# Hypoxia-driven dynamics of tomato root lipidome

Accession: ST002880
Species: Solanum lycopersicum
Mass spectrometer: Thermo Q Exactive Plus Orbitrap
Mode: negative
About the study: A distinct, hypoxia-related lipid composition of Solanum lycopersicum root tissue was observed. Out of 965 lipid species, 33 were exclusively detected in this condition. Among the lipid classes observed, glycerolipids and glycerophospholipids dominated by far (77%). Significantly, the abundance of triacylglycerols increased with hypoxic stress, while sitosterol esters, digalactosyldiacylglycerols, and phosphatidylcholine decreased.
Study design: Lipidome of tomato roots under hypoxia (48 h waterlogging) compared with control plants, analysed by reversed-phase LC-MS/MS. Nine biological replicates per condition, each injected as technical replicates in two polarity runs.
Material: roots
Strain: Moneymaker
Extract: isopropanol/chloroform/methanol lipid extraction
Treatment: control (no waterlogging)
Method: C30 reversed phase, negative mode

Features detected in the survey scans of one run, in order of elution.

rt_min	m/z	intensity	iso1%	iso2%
25.20	222.878	3.2e5	-	-
25.20	219.878	2.2e5	-	-
25.20	146.922	2.1e5	-	-
25.20	216.879	2.0e5	-	-
25.20	113.023	1.6e5	-	-
25.20	221.878	1.4e5	-	-
25.20	224.880	1.2e5	-	-
25.20	188.887	6.6e4	-	-
25.23	294.950	2.0e5	14	-
25.23	197.963	1.4e5	-	-
25.23	290.866	7.9e4	-	-
25.23	199.850	7.8e4	-	-
25.25	113.023	2.3e5	-	-
25.25	112.980	1.9e5	-	-
25.28	112.946	1.8e5	-	-
25.28	113.024	1.7e5	-	-
25.29	887.699	4.3e5	61	21
25.31	731.636	9.1e4	51	-
25.32	856.681	8.9e4	60	-
25.34	127.039	6.5e4	-	-
25.38	667.604	9.8e4	49	-
25.39	113.024	1.8e5	-	-
25.39	112.946	1.5e5	-	-
25.42	115.924	6.4e4	-	-
25.44	133.922	3.6e5	-	-
25.44	317.006	6.9e4	-	-
25.45	118.923	3.6e5	-	-
25.45	100.925	2.4e5	-	-
25.45	112.945	2.2e5	-	-
25.45	130.928	1.7e5	-	-
25.45	334.855	1.3e5	-	-
25.45	158.968	6.5e4	-	-
25.45	115.879	6.5e4	-	-
25.46	330.857	1.2e5	11	-
25.46	338.858	8.2e4	-	-
25.46	118.932	6.7e4	-	-
25.47	115.960	6.8e4	-	-
25.49	271.016	2.6e5	-	-
25.49	335.856	8.7e4	-	-
25.49	313.079	7.5e4	-	-
25.51	200.858	4.7e5	-	-
25.51	259.901	2.5e5	-	-
25.51	280.898	1.9e5	-	-
25.51	210.916	1.6e5	-	-
25.51	274.896	1.3e5	25	-
25.51	256.906	1.3e5	-	-
25.51	239.060	1.1e5	-	-
25.51	319.873	6.8e4	-	-
25.51	165.040	6.4e4	-	-
25.52	213.910	3.1e5	-	-
25.52	114.933	3.1e5	-	-
25.52	201.858	1.2e5	-	-
25.53	113.925	4.2e5	-	-
25.53	112.980	2.4e5	-	-
25.53	336.856	2.1e5	15	-
25.53	333.856	1.5e5	-	-
25.53	214.909	8.9e4	-	-
25.53	260.899	8.0e4	-	-
25.53	158.968	7.0e4	-	-
25.54	113.023	2.4e5	-	-
25.54	332.855	8.1e4	-	-
25.56	182.988	1.2e5	-	-
25.57	113.022	1.8e5	-	-
25.57	210.848	9.0e4	-	-
25.59	112.980	2.0e5	-	-
25.60	112.946	2.1e5	-	-
25.60	158.981	6.4e4	-	-
25.61	882.696	1.4e5	70	19
25.61	158.990	8.9e4	-	-
25.62	112.945	1.7e5	-	-
25.64	112.946	1.9e5	-	-
25.67	113.023	2.2e5	-	-
25.68	913.715	3.9e5	65	22
25.69	112.946	1.7e5	-	-
25.71	146.922	1.8e5	-	-
25.74	112.980	2.0e5	-	-
25.74	887.699	1.5e5	55	24
25.76	134.921	9.7e4	-	-
25.78	338.858	8.4e4	-	-
25.81	200.858	4.2e5	-	-
25.81	259.901	2.3e5	-	-
25.81	112.980	2.0e5	-	-
25.81	201.858	1.1e5	-	-
25.81	150.889	7.4e4	-	-
25.83	199.850	8.0e4	21	-
25.84	239.060	1.6e5	-	-
25.84	313.079	1.5e5	-	-
25.84	165.040	8.2e4	-	-
25.84	161.913	6.7e4	-	-
25.86	160.892	8.2e4	-	-
25.89	222.878	4.9e5	-	-
25.89	174.955	3.4e5	-	-
25.89	180.972	2.8e5	-	-
25.89	261.914	2.4e5	-	-
25.89	146.922	2.4e5	-	-
25.89	218.878	1.8e5	-	-
25.89	341.858	1.5e5	-	-
25.89	260.916	1.3e5	-	-
25.89	342.855	1.3e5	-	-
25.89	236.083	1.2e5	-	-
25.89	162.892	1.1e5	-	-
25.89	163.839	1.1e5	-	-
25.89	146.965	1.1e5	-	-
25.89	165.836	1.0e5	-	-
25.89	187.888	9.2e4	-	-
25.89	159.893	8.7e4	-	-
25.89	183.897	8.7e4	-	-
25.89	293.049	7.8e4	-	-
25.89	189.888	7.8e4	-	-
25.92	220.877	3.1e5	-	-
25.92	221.878	2.0e5	-	-
25.92	251.885	6.6e4	-	-
25.92	206.972	6.4e4	-	-
25.92	170.832	6.4e4	-	-
25.96	317.006	1.1e5	-	-
25.98	280.898	4.8e5	11	-
25.98	243.953	1.4e5	-	-
25.98	190.859	9.2e4	-	-
25.98	241.856	7.2e4	-	-
25.98	319.873	7.0e4	-	-
26.00	113.023	2.0e5	-	-
26.00	146.922	1.9e5	-	-
26.02	913.715	2.1e5	73	21
26.05	112.981	1.8e5	-	-
26.06	901.715	7.2e4	63	-
26.07	158.990	8.7e4	-	-
26.08	112.980	2.2e5	-	-
26.11	239.060	1.3e5	-	-
26.11	165.040	6.5e4	-	-
26.12	313.079	9.2e4	-	-
26.12	208.848	8.4e4	-	-
26.14	130.928	1.5e5	-	-
26.14	206.850	1.1e5	-	-
26.18	209.849	1.2e5	-	-
26.25	927.731	2.3e5	65	20
26.27	112.946	1.6e5	-	-
26.27	695.635	8.3e4	46	-
26.27	332.855	7.4e4	-	-
26.32	113.023	2.3e5	-	-
26.32	915.730	2.0e5	68	24
26.32	214.851	6.9e4	-	-
26.34	112.981	2.1e5	-	-
26.35	239.060	1.1e5	-	-
26.35	313.079	8.5e4	-	-
26.37	227.982	1.2e5	-	-
26.38	336.856	2.1e5	18	-
26.38	330.857	1.2e5	16	-
26.38	256.906	1.1e5	-	-
26.40	334.855	1.5e5	-	-
26.40	333.856	1.4e5	-	-
26.40	335.856	9.8e4	-	-
26.42	213.910	3.5e5	14	-
26.42	114.933	3.0e5	-	-
26.42	112.980	2.3e5	-	-
26.42	210.916	1.9e5	-	-
26.42	112.945	1.9e5	-	-
26.42	274.896	1.0e5	25	-
26.42	134.921	7.2e4	-	-
26.43	214.909	8.7e4	-	-
26.46	294.950	4.5e5	-	-
26.46	280.898	4.4e5	-	-
26.48	149.936	5.0e5	-	-
26.48	113.024	1.8e5	-	-
26.48	927.730	1.8e5	52	23
26.53	190.859	1.2e5	-	-
26.53	799.698	7.1e4	56	-
26.55	180.972	4.2e5	-	-
26.55	219.878	3.0e5	-	-
26.55	216.879	2.9e5	-	-
26.55	239.060	2.8e5	-	-
26.55	221.878	2.1e5	-	-
26.55	224.880	2.0e5	-	-
26.55	313.079	1.9e5	-	-
26.55	163.839	1.8e5	-	-
26.55	190.888	1.6e5	-	-
26.55	165.836	1.5e5	-	-
26.55	165.040	1.3e5	-	-
26.55	146.965	1.2e5	-	-
26.55	293.049	1.1e5	-	-
26.55	184.889	1.1e5	23	57
26.55	154.973	1.1e5	-	-
26.55	188.887	9.9e4	-	-
26.55	241.856	9.7e4	-	-
26.55	170.832	9.7e4	-	-
26.55	223.028	8.6e4	-	-
26.55	156.894	8.3e4	-	-
26.55	159.893	7.8e4	-	-
26.55	195.024	7.4e4	-	-
26.55	192.856	6.6e4	-	-
26.55	359.084	6.6e4	-	-
26.55	285.065	6.4e4	-	-
26.58	235.085	1.2e5	-	-
26.62	112.946	1.6e5	-	-
26.65	112.980	1.7e5	-	-
26.66	683.635	2.4e5	57	13
26.67	915.730	4.2e5	57	18
26.67	146.922	1.4e5	-	-
26.67	433.369	6.7e4	-	-
26.69	113.022	1.3e5	-	-
26.70	113.023	2.4e5	-	-
